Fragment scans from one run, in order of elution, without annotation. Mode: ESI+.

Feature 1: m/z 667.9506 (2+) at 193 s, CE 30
m/z (Th) = 1151.7083 868.5419 837.6263 817.9219 667.9504 617.9029 609.3207 597.8825 517.3597 476.3142 295.8646 224.3654 184.1702 184.0735
norm. int. = 0.11 0.20 0.09 0.09 1.00 0.17 0.14 0.09 0.24 0.20 0.08 0.08 0.20 0.35

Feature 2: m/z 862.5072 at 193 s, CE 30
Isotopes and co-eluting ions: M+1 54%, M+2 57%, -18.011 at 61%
m/z (Th) = 184.0732
norm. int. = 1.00

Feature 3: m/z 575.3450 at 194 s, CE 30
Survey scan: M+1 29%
m/z (Th) = 339.2899 197.9201 175.1501 159.1358 139.0863
norm. int. = 0.58 0.16 0.14 0.18 1.00

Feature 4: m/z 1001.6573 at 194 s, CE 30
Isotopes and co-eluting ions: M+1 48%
m/z (Th) = 745.3444 668.9382 522.3544 504.3436 349.0003 347.1997 184.0734
norm. int. = 0.08 0.09 1.00 0.22 0.08 0.08 0.88

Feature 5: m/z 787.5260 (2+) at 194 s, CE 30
m/z (Th) = 1390.9120 1107.7040 868.5580 787.5242 752.5339 751.6805 751.5266 750.5281 737.9895 637.4381 617.9087 517.3595 423.3217 375.7707 367.2582 341.2459 285.1801 202.1080 185.0771 184.1699 184.0733 166.1595
norm. int. = 0.10 0.08 0.08 0.91 0.08 0.10 1.00 0.26 0.07 0.10 0.09 0.12 0.13 0.07 0.07 0.08 0.10 0.13 0.08 0.24 0.83 0.26

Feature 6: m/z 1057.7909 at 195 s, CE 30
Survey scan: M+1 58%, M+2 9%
m/z (Th) = 530.4022 529.3990 511.3879 184.0730
norm. int. = 0.10 1.00 0.17 0.95

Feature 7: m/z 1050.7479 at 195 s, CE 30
m/z (Th) = 530.4022 529.3990 523.3604 522.3550 511.3891 504.3428 258.1106 184.0731
norm. int. = 0.04 0.63 0.05 0.58 0.09 0.08 0.03 1.00

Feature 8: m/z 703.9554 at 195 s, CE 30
m/z (Th) = 574.8729 441.5111 313.2164 202.1079 185.0770 184.0733 123.1170 92.9529 86.1041 84.0813
norm. int. = 0.04 0.03 0.05 0.08 0.08 1.00 0.06 0.04 0.04 0.04

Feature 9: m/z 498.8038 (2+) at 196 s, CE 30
m/z (Th) = 742.4450 700.4116 699.4060 498.8036 485.2858 416.2266 404.7504 392.2451 391.7434 298.2007 291.1933 285.1835 284.6832 284.1850 217.1260 216.1228 202.1072 184.1330 176.0914 159.0652 123.1166 115.0388
norm. int. = 0.07 0.08 0.25 0.43 0.21 0.05 0.05 0.30 0.84 0.10 0.16 0.21 0.40 0.13 0.07 1.00 0.26 0.10 0.06 0.09 0.44 0.05

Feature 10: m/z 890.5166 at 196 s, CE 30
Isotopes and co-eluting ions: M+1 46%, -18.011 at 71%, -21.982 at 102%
m/z (Th) = 185.0775 184.0731
norm. int. = 0.03 1.00

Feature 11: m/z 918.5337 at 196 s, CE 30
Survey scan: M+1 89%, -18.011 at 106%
m/z (Th) = 184.0731
norm. int. = 1.00

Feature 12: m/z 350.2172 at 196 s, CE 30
m/z (Th) = 186.2071 184.0737 151.0968 128.9850 71.0852 57.0700
norm. int. = 0.36 0.88 1.00 0.36 0.67 0.67

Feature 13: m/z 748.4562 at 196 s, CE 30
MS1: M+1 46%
m/z (Th) = 748.4512 216.1239 184.0731 102.0914 86.0967
norm. int. = 0.04 0.03 1.00 0.04 0.04

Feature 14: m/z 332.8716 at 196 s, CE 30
m/z (Th) = 277.8076 216.1228 202.1071 169.0857 143.0942 142.8566 123.1170 93.9556 89.0594 71.0855 57.0698
norm. int. = 0.31 0.31 0.59 0.30 1.00 0.30 0.75 0.32 0.31 0.32 0.53

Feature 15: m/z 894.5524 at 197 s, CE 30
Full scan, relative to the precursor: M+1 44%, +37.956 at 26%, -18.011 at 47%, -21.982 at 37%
m/z (Th) = 835.4318 711.4293 185.0764 184.0731
norm. int. = 0.03 0.09 0.06 1.00

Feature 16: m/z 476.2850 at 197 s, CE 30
m/z (Th) = 433.2333 410.0352 301.1934 237.9956 216.9767 196.8979 85.9952
norm. int. = 1.00 0.13 0.12 0.11 0.11 0.12 0.11

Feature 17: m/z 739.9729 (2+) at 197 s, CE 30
m/z (Th) = 1247.4752 880.5324 829.6563 739.9713 246.1333 195.7950 184.0732 178.5798
norm. int. = 0.07 0.08 0.08 0.31 0.10 0.07 1.00 0.07

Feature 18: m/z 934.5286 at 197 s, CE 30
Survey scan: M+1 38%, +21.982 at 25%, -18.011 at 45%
m/z (Th) = 339.2887 184.0731 184.0520 104.1065
norm. int. = 0.05 1.00 0.04 0.03

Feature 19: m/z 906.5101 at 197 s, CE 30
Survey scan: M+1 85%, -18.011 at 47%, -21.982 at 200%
m/z (Th) = 723.4470 185.0767 184.0732
norm. int. = 0.05 0.04 1.00

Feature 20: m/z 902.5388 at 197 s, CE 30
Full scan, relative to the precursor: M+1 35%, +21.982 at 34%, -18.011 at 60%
m/z (Th) = 185.0770 184.0731
norm. int. = 0.03 1.00

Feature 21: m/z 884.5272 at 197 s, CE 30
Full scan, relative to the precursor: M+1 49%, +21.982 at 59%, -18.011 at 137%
m/z (Th) = 884.5366 184.0731
norm. int. = 0.03 1.00

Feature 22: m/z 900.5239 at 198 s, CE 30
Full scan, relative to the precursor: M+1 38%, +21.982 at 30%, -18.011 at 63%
m/z (Th) = 184.0731
norm. int. = 1.00

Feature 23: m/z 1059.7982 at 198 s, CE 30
m/z (Th) = 531.4060 530.4032 529.3998 512.3925 511.3894 186.0789 185.0762 184.0731 152.1010
norm. int. = 0.30 0.58 0.37 0.09 0.06 0.04 0.18 1.00 0.04

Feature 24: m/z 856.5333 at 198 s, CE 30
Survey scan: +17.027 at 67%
m/z (Th) = 856.5305 185.0776 184.0732
norm. int. = 0.04 0.04 1.00

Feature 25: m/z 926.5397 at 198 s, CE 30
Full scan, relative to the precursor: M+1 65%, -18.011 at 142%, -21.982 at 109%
m/z (Th) = 185.0772 184.0731 184.0524
norm. int. = 0.04 1.00 0.05

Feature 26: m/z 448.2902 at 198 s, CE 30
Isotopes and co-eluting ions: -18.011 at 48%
m/z (Th) = 255.8412 113.7698 88.1120 77.3197 74.2539 60.2754
norm. int. = 0.52 0.52 1.00 0.51 0.53 0.46

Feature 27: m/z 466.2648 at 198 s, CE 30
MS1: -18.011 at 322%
m/z (Th) = 253.7144 180.0456 105.1973 101.8783 71.5510
norm. int. = 0.85 0.96 0.85 1.00 0.89

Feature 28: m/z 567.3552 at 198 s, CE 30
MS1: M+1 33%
m/z (Th) = 567.3524 508.2821 157.6577 104.1068 90.7626 78.3843 63.2205
norm. int. = 0.13 0.28 0.17 1.00 0.14 0.17 0.13

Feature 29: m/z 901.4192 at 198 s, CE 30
m/z (Th) = 901.4152 185.0761 184.0731
norm. int. = 0.23 0.09 1.00

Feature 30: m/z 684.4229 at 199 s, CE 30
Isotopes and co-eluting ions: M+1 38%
m/z (Th) = 684.4199 184.0731
norm. int. = 0.03 1.00

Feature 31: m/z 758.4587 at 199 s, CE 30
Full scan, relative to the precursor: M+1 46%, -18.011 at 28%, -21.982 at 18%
m/z (Th) = 758.4596 184.0732 86.0965
norm. int. = 0.06 1.00 0.04

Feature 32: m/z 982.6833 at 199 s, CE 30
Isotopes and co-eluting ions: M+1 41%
m/z (Th) = 803.0541 529.3992 324.6503 184.0731 183.1001 104.1068
norm. int. = 0.13 0.65 0.12 1.00 0.13 0.49

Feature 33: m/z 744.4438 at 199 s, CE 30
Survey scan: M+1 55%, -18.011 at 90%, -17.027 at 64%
m/z (Th) = 602.1465 561.3596 500.3921 184.0732 86.0966
norm. int. = 0.03 0.03 0.03 1.00 0.06

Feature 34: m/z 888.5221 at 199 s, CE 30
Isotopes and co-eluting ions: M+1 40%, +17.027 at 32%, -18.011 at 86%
m/z (Th) = 185.0773 184.0732
norm. int. = 0.03 1.00

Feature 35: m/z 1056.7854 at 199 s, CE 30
m/z (Th) = 852.7288 587.9906 529.4915 529.3987 528.3946 511.3879 510.3809 486.7844 387.0847 376.3910 184.0732 123.8756
norm. int. = 0.04 0.04 0.06 0.88 0.20 0.13 0.05 0.05 0.04 0.04 1.00 0.04

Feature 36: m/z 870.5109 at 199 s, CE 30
m/z (Th) = 687.4258 185.0771 184.0732
norm. int. = 0.03 0.04 1.00

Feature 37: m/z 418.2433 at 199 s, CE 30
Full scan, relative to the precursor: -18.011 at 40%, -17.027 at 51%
m/z (Th) = 344.1419 343.3873 115.1901 100.6509 95.1642 76.8230 51.7567
norm. int. = 0.94 0.94 0.86 0.85 1.00 0.92 1.00

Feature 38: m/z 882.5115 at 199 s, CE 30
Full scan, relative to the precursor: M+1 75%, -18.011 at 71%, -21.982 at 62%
m/z (Th) = 185.0765 184.1711 184.0732 184.0520 124.9993 102.0911
norm. int. = 0.03 0.03 1.00 0.04 0.03 0.11

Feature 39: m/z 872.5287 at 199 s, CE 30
m/z (Th) = 872.5262 689.4432 184.0732
norm. int. = 0.03 0.04 1.00

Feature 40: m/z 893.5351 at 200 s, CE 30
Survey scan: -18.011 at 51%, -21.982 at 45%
m/z (Th) = 185.0766 184.0732 104.1071
norm. int. = 0.12 1.00 0.04

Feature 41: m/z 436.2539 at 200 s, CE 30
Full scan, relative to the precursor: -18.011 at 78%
m/z (Th) = 408.0089 355.7414 300.6941 111.1426
norm. int. = 0.85 0.85 1.00 0.96

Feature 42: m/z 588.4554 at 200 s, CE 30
m/z (Th) = 530.4057 257.0907 202.1081 189.8402 184.0738 123.1172 104.1072 102.0912
norm. int. = 0.27 0.29 0.36 0.28 0.64 0.50 0.41 1.00

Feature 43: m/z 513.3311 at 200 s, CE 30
m/z (Th) = 495.8433 495.3456 454.8573 397.1386 360.3305 354.0442 275.2802 262.7633 202.1061 166.1588 89.0596 84.0808
norm. int. = 0.72 0.61 0.40 0.44 0.52 0.50 0.41 0.39 0.54 0.56 0.49 1.00

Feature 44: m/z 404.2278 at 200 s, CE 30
m/z (Th) = 165.9459 113.0601 99.0441 97.0646 88.1117 75.0336
norm. int. = 0.45 0.65 0.49 0.51 1.00 0.42

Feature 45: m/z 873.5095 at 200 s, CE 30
m/z (Th) = 185.0764 184.0732
norm. int. = 0.04 1.00

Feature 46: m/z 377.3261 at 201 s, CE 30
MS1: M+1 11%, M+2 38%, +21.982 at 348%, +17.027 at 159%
m/z (Th) = 244.2218 195.1230 184.0729 166.1308 133.0857 123.0799 99.0440 97.0650 89.0598 87.0440 85.1012 71.0854 59.0604 57.0697 57.0335
norm. int. = 0.37 0.45 0.32 0.29 0.37 0.47 0.48 0.44 1.00 0.38 0.43 0.55 0.61 0.76 0.39

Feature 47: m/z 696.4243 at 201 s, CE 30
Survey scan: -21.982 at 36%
m/z (Th) = 696.4298 184.0731 184.0525
norm. int. = 0.03 1.00 0.05

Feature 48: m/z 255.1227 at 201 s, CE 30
m/z (Th) = 237.1838 165.0036 111.0440 97.0631
norm. int. = 0.60 0.46 1.00 0.48

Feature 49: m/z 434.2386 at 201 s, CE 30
m/z (Th) = 339.2890 265.2530 232.1577 99.0442 88.1122 63.9919
norm. int. = 0.91 1.00 0.38 0.51 0.39 0.33

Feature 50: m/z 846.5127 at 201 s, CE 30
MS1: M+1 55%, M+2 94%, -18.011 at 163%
m/z (Th) = 185.0761 184.0732
norm. int. = 0.03 1.00

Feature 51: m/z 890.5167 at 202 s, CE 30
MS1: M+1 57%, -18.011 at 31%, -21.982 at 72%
m/z (Th) = 184.0732
norm. int. = 1.00

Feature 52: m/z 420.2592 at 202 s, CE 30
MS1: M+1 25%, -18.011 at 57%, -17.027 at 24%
m/z (Th) = 184.0725 126.8470 99.0442 97.0647 88.1122 58.9903
norm. int. = 0.49 0.60 0.68 1.00 0.86 0.47

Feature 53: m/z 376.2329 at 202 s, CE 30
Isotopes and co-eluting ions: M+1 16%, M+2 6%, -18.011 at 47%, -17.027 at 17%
m/z (Th) = 255.1266 184.0722 120.0579 99.0441 97.0647 88.1119 81.0698
norm. int. = 0.39 0.52 0.61 0.97 0.44 1.00 0.40

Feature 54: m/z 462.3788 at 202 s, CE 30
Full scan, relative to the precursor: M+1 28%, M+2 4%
m/z (Th) = 102.1278 97.0646 88.1119 82.5030 76.2818 59.2816
norm. int. = 0.71 0.68 1.00 0.49 0.50 0.53

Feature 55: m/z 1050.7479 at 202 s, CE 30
m/z (Th) = 1041.3376 692.8802 520.0706 376.2793 184.0735 113.0082
norm. int. = 0.56 0.52 0.50 0.55 1.00 0.52

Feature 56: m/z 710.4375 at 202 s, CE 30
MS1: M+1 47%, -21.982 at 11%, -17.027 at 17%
m/z (Th) = 710.4331 185.0771 184.0732 86.0963
norm. int. = 0.03 0.04 1.00 0.03

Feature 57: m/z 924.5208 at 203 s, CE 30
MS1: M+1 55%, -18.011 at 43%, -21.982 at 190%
m/z (Th) = 185.0768 184.0731
norm. int. = 0.03 1.00

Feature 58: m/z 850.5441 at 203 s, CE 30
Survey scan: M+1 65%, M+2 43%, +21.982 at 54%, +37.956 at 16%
m/z (Th) = 850.5410 768.4626 567.3660 485.2854 367.2571 285.1811 284.1869 202.1069 185.0761 184.0731 166.1590 123.1164
norm. int. = 0.47 0.26 0.06 0.05 0.05 0.10 0.06 0.05 0.04 1.00 0.05 0.05

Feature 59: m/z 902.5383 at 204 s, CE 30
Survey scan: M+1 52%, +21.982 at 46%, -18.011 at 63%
m/z (Th) = 185.0767 184.0731
norm. int. = 0.03 1.00

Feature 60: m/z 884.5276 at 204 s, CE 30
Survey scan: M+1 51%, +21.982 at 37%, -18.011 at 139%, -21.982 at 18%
m/z (Th) = 884.5278 184.0732
norm. int. = 0.04 1.00

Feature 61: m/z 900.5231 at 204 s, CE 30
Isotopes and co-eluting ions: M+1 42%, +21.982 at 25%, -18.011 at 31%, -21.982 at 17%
m/z (Th) = 184.0732 125.0002
norm. int. = 1.00 0.03

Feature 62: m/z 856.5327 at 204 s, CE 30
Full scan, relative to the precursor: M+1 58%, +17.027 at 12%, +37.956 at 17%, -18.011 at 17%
m/z (Th) = 856.5316 185.0774 184.0732
norm. int. = 0.06 0.04 1.00

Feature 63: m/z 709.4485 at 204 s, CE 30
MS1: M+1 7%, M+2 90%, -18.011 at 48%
m/z (Th) = 185.0771 184.0732 86.0962
norm. int. = 0.07 1.00 0.04

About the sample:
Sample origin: Caenorhabditis elegans
MS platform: Thermo Orbitrap ID-X Tribrid
Run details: medium: NGM plates with OP50, 51 mM NaCl; time: day 1 adult; method: positive mode lipidomics, C18; genotype: osm-8(dr170) ptr-23(dr180) double mutant; material: whole worms (day 1 adults); sample source: C.Elegans tissue
Project: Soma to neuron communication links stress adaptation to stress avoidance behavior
